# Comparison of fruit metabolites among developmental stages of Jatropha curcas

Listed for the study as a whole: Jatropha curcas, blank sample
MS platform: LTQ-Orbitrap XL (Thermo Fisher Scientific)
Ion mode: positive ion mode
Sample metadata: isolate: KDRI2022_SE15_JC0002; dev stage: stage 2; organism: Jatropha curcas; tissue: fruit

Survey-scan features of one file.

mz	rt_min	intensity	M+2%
478.177	6.34	8.9e4	-
304.150	6.34	7.8e4	-
444.140	6.34	7.5e4	-
280.103	6.34	7.0e4	-
161.092	6.37	5.0e5	-
182.048	6.37	4.0e5	-
488.198	6.37	3.2e5	-
546.203	6.37	1.7e5	-
400.182	6.37	1.6e5	-
195.088	6.37	1.5e5	-
130.063	6.37	1.3e5	-
277.090	6.37	1.2e5	-
201.993	6.37	1.1e5	-
218.114	6.37	1.0e5	-
281.071	6.37	7.6e4	-
246.145	6.39	6.3e5	-
471.182	6.39	5.8e5	-
365.105	6.39	4.7e5	-
383.166	6.39	3.9e5	-
446.187	6.39	3.2e5	-
707.222	6.39	2.6e5	-
249.108	6.39	2.1e5	-
709.198	6.39	2.0e5	-
524.165	6.39	1.9e5	-
614.251	6.39	1.5e5	-
783.217	6.39	1.5e5	-
358.171	6.39	1.5e5	-
503.209	6.39	1.4e5	-
696.225	6.39	1.3e5	-
635.180	6.39	1.2e5	-
354.108	6.39	1.1e5	-
362.097	6.39	1.1e5	-
525.167	6.39	1.1e5	-
818.314	6.39	8.0e4	-
307.043	6.39	7.0e4	-
1065.313	6.42	3.3e5	-
127.050	6.42	2.3e5	-
300.165	6.42	1.2e5	-
875.272	6.42	9.7e4	-
867.284	6.42	9.0e4	-
211.552	6.42	7.8e4	-
457.077	6.42	7.7e4	-
1039.337	6.42	7.1e4	-
543.132	6.44	6.7e5	7
251.076	6.44	6.1e5	12
487.166	6.44	5.5e5	-
505.177	6.44	4.8e5	-
523.187	6.44	3.2e5	-
307.102	6.44	3.0e5	-
361.134	6.44	2.9e5	-
1027.358	6.44	2.2e5	-
271.081	6.44	1.9e5	-
327.117	6.44	1.9e5	-
290.095	6.44	1.6e5	-
269.087	6.44	1.4e5	-
1369.474	6.44	9.9e4	-
325.122	6.44	9.1e4	-
1407.430	6.44	9.1e4	32
402.161	6.44	7.7e4	-
1206.437	6.44	6.7e4	-
342.140	6.47	5.5e5	-
649.219	6.47	2.3e5	-
684.256	6.47	2.2e5	-
1386.501	6.47	2.0e5	24
504.193	6.47	2.0e5	-
363.069	6.47	1.8e5	-
705.185	6.47	1.7e5	-
864.320	6.47	1.4e5	-
374.166	6.47	1.1e5	-
847.293	6.47	1.1e5	-
286.113	6.47	9.1e4	-
533.219	6.47	9.1e4	-
200.092	6.47	8.9e4	-
1026.373	6.47	8.8e4	-
527.158	6.47	7.9e4	-
148.061	6.50	6.4e5	-
490.177	6.50	4.3e5	-
703.270	6.50	3.3e5	-
370.171	6.50	1.8e5	-
235.129	6.50	9.4e4	-
516.193	6.50	9.2e4	-
125.071	6.50	8.5e4	-
1051.315	6.50	8.2e4	-
231.134	6.53	3.1e5	-
667.229	6.53	2.9e5	-
800.304	6.53	1.8e5	-
832.330	6.53	1.8e5	-
367.082	6.53	1.7e5	-
116.067	6.53	1.4e5	-
116.075	6.53	1.4e5	-
704.214	6.53	1.2e5	-
402.197	6.53	1.1e5	-
533.155	6.53	1.1e5	-
117.068	6.53	1.0e5	-
296.134	6.53	1.0e5	-
652.266	6.53	8.3e4	-
696.726	6.53	8.0e4	-
219.098	6.55	2.7e5	-
561.214	6.55	1.7e5	-
162.076	6.55	1.1e5	-
370.083	6.55	7.3e4	-
875.774	6.55	7.2e4	-
610.219	6.58	5.0e5	-
631.148	6.58	2.9e5	-
116.072	6.58	2.2e5	-
116.073	6.58	1.7e5	-
186.076	6.58	1.6e5	-
285.118	6.58	1.5e5	-
276.119	6.58	1.4e5	-
430.192	6.58	1.4e5	-
952.336	6.58	1.2e5	-
740.283	6.58	8.5e4	-
375.224	6.58	8.4e4	-
207.061	6.58	8.0e4	-
179.110	6.58	7.9e4	-
188.116	6.58	6.9e4	-
117.055	6.61	6.6e5	-
353.085	6.61	5.9e5	-
332.155	6.61	5.5e5	-
340.124	6.61	3.7e5	-
135.065	6.61	3.1e5	-
547.235	6.61	1.9e5	-
935.309	6.61	1.6e5	-
629.250	6.61	1.4e5	-
322.150	6.61	1.2e5	-
477.181	6.61	8.8e4	-
674.271	6.61	6.9e4	-
188.111	6.61	6.6e4	-
1112.270	6.61	6.6e4	-
657.245	6.63	6.0e5	-
190.119	6.63	5.2e5	-
201.087	6.63	8.3e4	-
337.110	6.63	8.1e4	-
236.113	6.63	8.1e4	-
982.477	6.63	7.5e4	-
385.134	6.66	5.3e5	-
147.065	6.66	5.2e5	-
231.027	6.66	3.8e5	-
157.050	6.66	3.2e5	-
677.180	6.66	3.0e5	-
770.153	6.66	2.7e5	-
751.209	6.66	1.9e5	-
253.128	6.66	1.6e5	-
587.230	6.66	1.5e5	-
215.053	6.66	1.3e5	-
196.064	6.66	1.1e5	-
591.224	6.66	1.1e5	-
178.017	6.66	6.7e4	-
249.108	6.69	6.8e5	-
601.156	6.69	4.9e5	-
137.081	6.69	4.0e5	-
238.092	6.69	3.1e5	-
499.087	6.69	2.8e5	-
300.087	6.69	2.4e5	-
404.107	6.69	1.9e5	-
765.188	6.69	1.2e5	-
132.077	6.69	1.1e5	-
559.145	6.69	1.1e5	-
238.621	6.69	1.1e5	-
246.181	6.69	1.1e5	-
409.092	6.69	9.3e4	-
649.141	6.69	8.3e4	-
166.036	6.69	7.5e4	-
399.097	6.69	7.1e4	-
308.076	6.69	7.0e4	-
391.108	6.69	6.8e4	-
316.062	6.69	6.7e4	-
176.055	6.69	6.7e4	-
474.124	6.69	6.5e4	-
615.135	6.72	5.5e5	-
310.150	6.72	3.2e5	-
143.034	6.72	1.9e5	-
167.091	6.72	1.7e5	-
316.082	6.72	1.6e5	-
324.071	6.72	1.5e5	-
134.045	6.72	1.4e5	-
589.156	6.72	1.2e5	-
291.048	6.72	1.2e5	-
420.102	6.72	1.0e5	-
450.119	6.72	7.0e4	-
220.082	6.72	6.6e4	-
165.076	6.72	6.5e4	-
146.045	6.75	5.7e5	-
267.107	6.75	2.6e5	-
171.029	6.75	1.8e5	-
149.081	6.75	1.6e5	-
513.067	6.75	1.5e5	-
397.092	6.75	1.3e5	-
338.108	6.75	1.2e5	-
131.070	6.75	1.0e5	-
355.124	6.75	9.7e4	-
1027.383	6.75	9.0e4	-
332.057	6.75	8.0e4	-
363.092	6.75	7.1e4	-
436.097	6.75	7.1e4	-
399.113	6.75	6.6e4	-
725.235	6.78	4.6e5	-
138.052	6.78	4.4e5	-
629.114	6.78	2.6e5	-
138.050	6.78	2.2e5	-
